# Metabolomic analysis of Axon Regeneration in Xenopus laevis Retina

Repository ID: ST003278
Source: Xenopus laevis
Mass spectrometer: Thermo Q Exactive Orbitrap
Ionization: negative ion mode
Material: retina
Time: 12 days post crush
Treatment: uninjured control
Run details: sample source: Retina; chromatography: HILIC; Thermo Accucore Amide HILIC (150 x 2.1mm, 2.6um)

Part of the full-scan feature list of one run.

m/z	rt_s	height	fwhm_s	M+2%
144.9908	199	2.5e4	10	-
316.9479	199	1.8e4	8	-
384.9356	199	1.2e4	12	-
164.0038	199	8.2e3	5	-
195.0504	199	7.2e3	12	-
185.0215	199	6.6e3	19	-
192.9283	199	6.5e3	16	-
850.5615	199	6.1e3	14	-
170.9433	199	5.5e3	15	-
173.0935	199	5.3e3	5	-
145.9407	199	5.0e3	8	-
187.0022	199	4.8e3	13	-
119.9458	199	4.7e3	13	-
293.0893	199	4.7e3	14	-
305.9632	199	4.3e3	15	-
127.0002	199	3.6e3	7	-
152.9245	199	3.1e3	18	-
192.0507	199	3.0e3	18	-
168.9886	200	1.2e4	22	-
878.5923	200	3.2e3	15	-
84.9499	202	4.7e4	16	-
102.9556	202	7.4e3	9	-
236.9844	202	3.2e3	14	-
68.9944	203	3.0e4	13	-
248.9604	203	2.5e4	4	-
164.8352	203	1.9e4	13	-
142.8956	203	6.8e3	12	-
115.0025	203	5.5e3	22	-
452.9229	203	3.7e3	15	-
172.9405	203	3.6e3	17	-
776.5454	203	2.9e3	6	-
93.0066	207	3.5e4	13	-
190.9278	207	2.8e4	4	-
128.9585	207	2.2e4	5	-
187.8603	207	7.8e3	7	-
139.0009	207	7.6e3	7	-
164.0039	207	7.0e3	13	-
88.0027	207	5.3e3	12	-
498.2627	211	9.2e3	4	-
128.9585	212	2.7e4	15	-
207.8363	212	2.4e4	7	-
205.8392	212	2.3e4	7	-
180.8989	212	1.5e4	7	-
157.8715	212	1.5e4	10	-
219.8550	212	7.7e3	7	-
209.8333	212	6.4e3	7	-
221.8521	212	5.4e3	6	-
224.8265	212	3.0e3	7	-
239.7603	213	4.0e3	8	-
193.8150	214	5.7e4	6	-
190.9278	214	3.7e4	8	-
165.0003	214	3.3e4	15	-
255.8221	214	3.1e4	7	-
257.8192	214	3.0e4	7	-
144.9908	214	2.7e4	13	-
186.0013	214	2.7e4	4	-
189.9309	214	1.6e4	9	-
139.0009	214	1.4e4	5	-
382.1637	214	6.5e3	9	-
166.8324	214	5.4e3	12	-
243.7552	214	5.4e3	6	-
263.1151	214	4.7e3	12	-
219.0903	214	4.0e3	5	-
180.8128	214	4.0e3	6	-
222.8296	214	3.5e3	7	-
218.8168	214	3.2e3	8	-
238.0929	214	2.9e3	21	-
148.0064	215	4.0e4	7	-
173.0843	215	3.7e4	8	-
123.9010	215	3.1e4	13	-
221.8001	215	3.1e4	6	-
223.7983	215	2.7e4	15	53
138.8591	215	2.6e4	12	-
157.8715	215	2.5e4	13	-
391.1891	215	2.2e4	7	-
187.8604	215	2.0e4	10	-
125.8992	215	1.5e4	17	37
178.8148	215	1.5e4	17	-
156.0558	215	1.5e4	5	-
135.9699	215	1.5e4	7	-
157.8702	215	1.4e4	13	-
189.8574	215	1.1e4	14	-
125.8980	215	9.5e3	19	59
159.8685	215	8.7e3	8	-
259.8163	215	8.5e3	8	-
305.9634	215	8.5e3	12	-
298.0965	215	8.1e3	17	-
307.9609	215	6.6e3	15	-
259.0500	215	6.4e3	10	-
241.7579	215	5.3e3	7	-
227.7934	215	4.9e3	4	-
178.8797	215	4.4e3	4	-
293.1760	215	4.2e3	13	-
121.0032	215	3.9e3	7	-
220.0998	215	2.9e3	14	-
136.8609	216	5.4e4	10	-
221.8002	220	3.0e4	8	-
186.0013	220	2.0e4	12	-
91.0049	220	6.3e3	5	-
90.9790	220	2.9e3	14	-
87.7124	220	2.8e3	5	-
107.9926	222	4.4e4	3	-
105.0181	222	4.0e4	4	-
137.0081	222	1.1e4	4	-
118.0134	222	1.0e4	14	-
102.9556	222	9.0e3	7	-
130.9556	222	5.6e3	9	-
265.1480	222	3.5e3	20	-
524.2784	225	5.7e4	18	7
148.0064	225	4.5e4	12	7
84.9499	225	4.5e4	5	-
138.8591	225	3.1e4	8	-
231.9314	225	2.6e4	8	-
248.9604	225	2.4e4	4	-
316.9480	225	1.2e4	4	-
172.0911	225	1.2e4	7	-
245.9472	225	1.1e4	8	-
146.9376	225	1.1e4	9	-
158.9777	225	9.0e3	4	-
142.8956	225	8.4e3	9	-
159.8685	225	8.0e3	7	-
172.0922	225	6.6e3	6	-
500.2787	225	6.2e3	17	-
112.9824	225	5.9e3	21	-
158.8458	225	5.3e3	3	-
384.9354	225	5.0e3	6	-
160.8428	225	3.6e3	5	-
129.0183	225	3.4e3	4	-
268.0763	225	3.1e3	4	-
115.0025	225	3.0e3	19	-
140.9851	225	2.9e3	23	-
594.3222	225	2.9e3	15	-
129.9747	226	1.1e4	4	-
267.9530	226	4.5e3	7	-
602.3021	226	3.5e3	16	-
105.0181	227	2.0e4	6	-
94.9796	227	4.5e3	13	-
68.9944	229	1.7e4	21	-
157.8716	229	1.2e4	5	-
613.3344	229	5.6e3	17	-
238.9315	232	2.8e3	9	-
158.9901	234	5.5e4	15	-
180.9723	234	3.7e4	4	-
105.0181	234	2.2e4	7	-
189.9309	234	1.4e4	7	-
316.9479	234	1.3e4	5	-
137.0081	234	1.2e4	9	-
135.9699	234	9.0e3	4	-
172.0914	234	7.6e3	7	-
102.9556	234	7.4e3	12	-
538.3153	234	4.8e3	12	-
612.3311	235	1.6e4	16	-
566.3466	235	9.5e3	12	-
540.3309	235	4.2e3	34	-
157.8716	236	7.7e3	7	-
156.0558	236	4.0e3	8	-
92.0058	237	5.9e4	4	-
162.8382	241	4.9e4	6	-
84.9499	241	3.7e4	5	-
189.9309	241	1.2e4	5	-
172.0837	241	7.8e3	5	-
186.1030	246	3.8e4	16	-
200.1187	246	3.4e4	17	-
150.0411	246	2.4e4	4	-
196.8107	246	1.1e4	4	-
158.9776	246	9.8e3	8	-
135.9699	246	9.7e3	6	-
156.0557	246	7.2e3	6	-
164.8352	247	4.9e4	5	-
82.9706	247	4.7e4	9	-
144.9908	247	1.6e4	14	-
84.9499	250	5.8e4	6	-
190.9279	250	3.9e4	7	-
105.0181	250	3.2e4	3	-
107.9926	250	3.0e4	4	-
150.0412	250	2.8e4	7	-
189.9310	250	2.4e4	4	-
187.8604	250	2.2e4	4	-
189.8575	250	1.2e4	6	-
223.7983	250	5.6e3	6	-
267.0737	250	5.5e3	6	-
118.0134	250	5.3e3	7	-
130.9555	250	5.1e3	4	-
245.9473	250	4.9e3	7	-
249.9418	250	4.7e3	6	-
298.0965	250	4.5e3	8	-
270.0653	250	3.8e3	6	-
164.0040	250	3.3e3	5	-
284.0809	250	3.2e3	17	-
87.7157	250	2.8e3	7	-
200.1188	251	5.2e4	6	-
196.8108	251	5.2e4	3	-
123.9010	251	3.1e4	6	-
158.8458	251	3.1e4	4	-
173.0843	251	2.6e4	5	-
138.8591	251	2.1e4	4	-
186.0013	251	1.6e4	6	-
68.9944	251	1.6e4	13	-
125.8991	251	1.4e4	13	-
391.1891	251	1.1e4	7	-
260.1405	251	1.1e4	6	-
156.0558	251	1.1e4	6	-
386.0748	251	1.0e4	7	-
232.1089	251	9.5e3	6	-
228.9938	251	9.0e3	8	-
246.1247	251	8.9e3	7	-
258.8190	251	8.6e3	7	-
221.8003	251	7.6e3	7	-
345.1834	251	7.2e3	7	-
305.9633	251	7.1e3	6	-
157.8716	251	7.0e3	10	-
336.0780	251	7.0e3	7	-
135.0302	251	6.8e3	6	-
307.9608	251	6.7e3	5	-
297.8691	251	6.3e3	5	-
139.0009	251	5.5e3	5	-
151.0252	251	5.5e3	9	-
155.9696	251	5.1e3	6	-
300.0969	251	4.8e3	5	-
293.0894	251	4.6e3	7	-
239.7601	251	3.6e3	6	-
118.0035	251	3.3e3	8	-
176.8165	251	3.2e3	5	-
179.8397	251	3.2e3	8	-
422.2302	251	3.1e3	6	-
164.8991	251	3.0e3	7	-
318.0872	251	3.0e3	15	-
309.1015	251	3.0e3	22	-
264.1354	251	3.0e3	7	-
293.1760	251	2.9e3	14	-
219.0902	251	2.8e3	9	-
418.0810	252	4.4e3	7	-
241.7577	252	4.1e3	6	-
259.8163	253	5.8e4	6	-
221.8521	253	4.8e4	4	-
161.8414	253	4.7e4	5	-
219.8550	253	4.6e4	4	-
186.1030	253	4.2e4	8	-
180.9724	253	4.1e4	6	-
159.8443	253	3.9e4	4	-
197.8024	253	3.5e4	10	-
170.8701	253	3.3e4	6	-
195.8154	253	3.2e4	4	-
166.8324	253	3.1e4	6	-
248.9604	253	2.5e4	6	-
180.8990	253	2.4e4	6	-
179.9021	253	2.3e4	6	-
172.8671	253	2.2e4	6	-
177.8441	253	2.0e4	4	-
169.8732	253	1.7e4	5	-
223.8492	253	1.7e4	4	-
186.0182	253	1.7e4	6	-
236.0957	253	1.7e4	31	37
222.0800	253	1.7e4	31	-
197.8008	253	1.3e4	17	-
174.9553	253	1.1e4	6	-
256.8219	253	1.1e4	5	-
253.8268	253	1.1e4	6	-
171.8702	253	1.1e4	7	-
125.8980	253	1.0e4	6	-
163.8461	253	9.3e3	4	-
303.0503	253	9.1e3	16	-
146.9377	253	8.8e3	8	-
328.1280	253	8.4e3	7	-
145.9408	253	8.1e3	8	-
166.0171	253	8.1e3	6	-
215.8681	253	8.1e3	4	-
182.0218	253	7.3e3	7	-
235.9259	253	7.2e3	13	-
107.9846	253	7.2e3	7	-
182.8960	253	7.1e3	9	-
188.0152	253	7.0e3	16	-
224.0770	253	6.6e3	26	-
181.8992	253	6.3e3	6	-
165.8356	253	6.3e3	6	-
264.9346	253	6.3e3	8	-
197.8004	253	6.1e3	16	-
164.9266	253	6.0e3	6	-
197.8352	253	5.4e3	4	-
220.8139	253	5.3e3	5	-
314.1124	253	5.1e3	6	-
299.8663	253	5.1e3	4	-
127.8962	253	5.0e3	7	-
218.8169	253	4.9e3	5	-
197.7776	253	4.9e3	20	-
195.8370	253	4.3e3	16	-
265.1480	253	3.9e3	8	-
251.1150	253	3.7e3	6	-
208.0696	253	3.6e3	8	-
172.9934	253	3.5e3	12	-
119.9927	253	3.2e3	9	-
287.1515	253	3.1e3	6	-
243.7552	253	3.1e3	7	-
192.0331	253	3.0e3	10	-
194.9880	254	9.0e3	27	-
789.3722	254	2.9e3	10	-
789.3836	257	3.3e3	12	-
159.8443	258	3.1e4	4	-
158.9776	258	7.6e3	7	-
195.7824	258	3.5e3	6	-
197.8359	259	3.8e3	5	-
136.8609	260	2.8e4	12	-
138.9200	260	9.9e3	5	-
162.8349	260	6.7e3	6	-
253.8268	260	6.6e3	5	-
165.8432	260	4.5e3	6	-
199.7978	260	4.2e3	23	-
146.9650	260	2.8e3	7	-
180.9724	261	4.8e4	3	-
197.8025	261	3.5e4	19	-
568.2684	261	3.5e4	10	5
259.8163	261	3.2e4	10	-
248.9604	261	2.9e4	3	-
223.8491	261	2.9e4	3	-
195.8056	261	2.8e4	16	-
137.0081	261	2.5e4	3	-
177.8441	261	2.3e4	5	-
105.0181	261	2.2e4	6	-
128.9585	261	2.2e4	4	-
179.8412	261	2.2e4	5	-
92.9268	261	2.1e4	3	-
169.8732	261	1.9e4	5	-
161.8490	261	1.8e4	3	-
180.8990	261	1.7e4	4	-
189.9309	261	1.7e4	5	-
148.9488	261	1.6e4	7	-
163.8461	261	1.6e4	6	-
316.9480	261	1.3e4	4	-
162.8412	261	1.3e4	9	-
170.9435	261	1.3e4	7	-
94.9238	261	1.3e4	8	-
231.9314	261	1.2e4	7	-
238.9315	261	1.0e4	8	-
157.8621	261	1.0e4	4	-
211.8304	261	1.0e4	4	-
187.8604	261	9.5e3	6	-
384.9355	261	9.3e3	9	-
215.8681	261	9.3e3	6	-
162.8417	261	9.1e3	9	-
108.9008	261	8.3e3	8	-
206.8397	261	8.0e3	7	-
129.9747	261	7.8e3	12	-
116.0028	261	7.6e3	9	-
140.9170	261	7.4e3	7	-
70.9447	261	6.9e3	7	-
119.9459	261	6.7e3	8	-
182.0218	261	6.7e3	4	-
150.9460	261	6.6e3	7	-
303.0504	261	6.4e3	7	-
110.8979	261	6.2e3	7	-
217.8652	261	6.2e3	6	-
166.0171	261	5.9e3	5	-
217.8597	261	5.8e3	7	-
159.8592	261	5.5e3	7	-
129.9934	261	5.4e3	5	-
72.9418	261	5.4e3	7	-
117.9999	261	5.2e3	7	-
265.8510	261	5.2e3	8	-
126.9793	261	5.0e3	8	-
125.8719	261	4.9e3	7	-
374.9067	261	4.6e3	8	-
267.8480	261	4.5e3	6	-
94.9893	261	4.5e3	9	-
127.0002	261	4.4e3	8	-
152.8828	261	4.4e3	13	-
128.9981	261	4.3e3	8	-
127.8689	261	4.2e3	17	-
556.3179	261	4.2e3	5	-
146.0313	261	3.9e3	7	-
267.9529	261	3.8e3	7	-
311.1688	261	3.8e3	7	-
195.8005	261	3.6e3	10	-
306.9194	261	3.6e3	7	-
142.9719	261	3.5e3	7	-
166.9235	261	3.4e3	8	-
96.9209	261	3.2e3	7	-
87.7076	261	3.1e3	19	-
156.8947	261	2.9e3	6	-
135.9119	261	2.9e3	7	-
158.9901	265	4.1e4	9	-
250.1116	265	1.8e4	32	-
199.7995	265	1.6e4	16	-
160.8384	265	1.3e4	7	-
160.8449	265	5.5e3	8	-
181.8366	265	5.1e3	12	-
423.2072	265	4.0e3	28	-
136.9088	265	3.3e3	8	-
145.9407	265	3.0e3	8	-
174.0450	266	2.9e4	4	-
248.9604	266	2.5e4	4	-
102.9556	266	1.8e4	4	-
179.9020	266	1.3e4	4	-
137.0081	266	9.2e3	4	-
164.8387	266	8.0e3	4	-
104.9527	266	6.4e3	9	-
209.0612	266	6.2e3	28	-
178.0391	266	3.8e3	6	-
181.8383	266	3.7e3	9	-
87.7120	266	3.6e3	4	-
160.8379	270	7.0e3	18	-
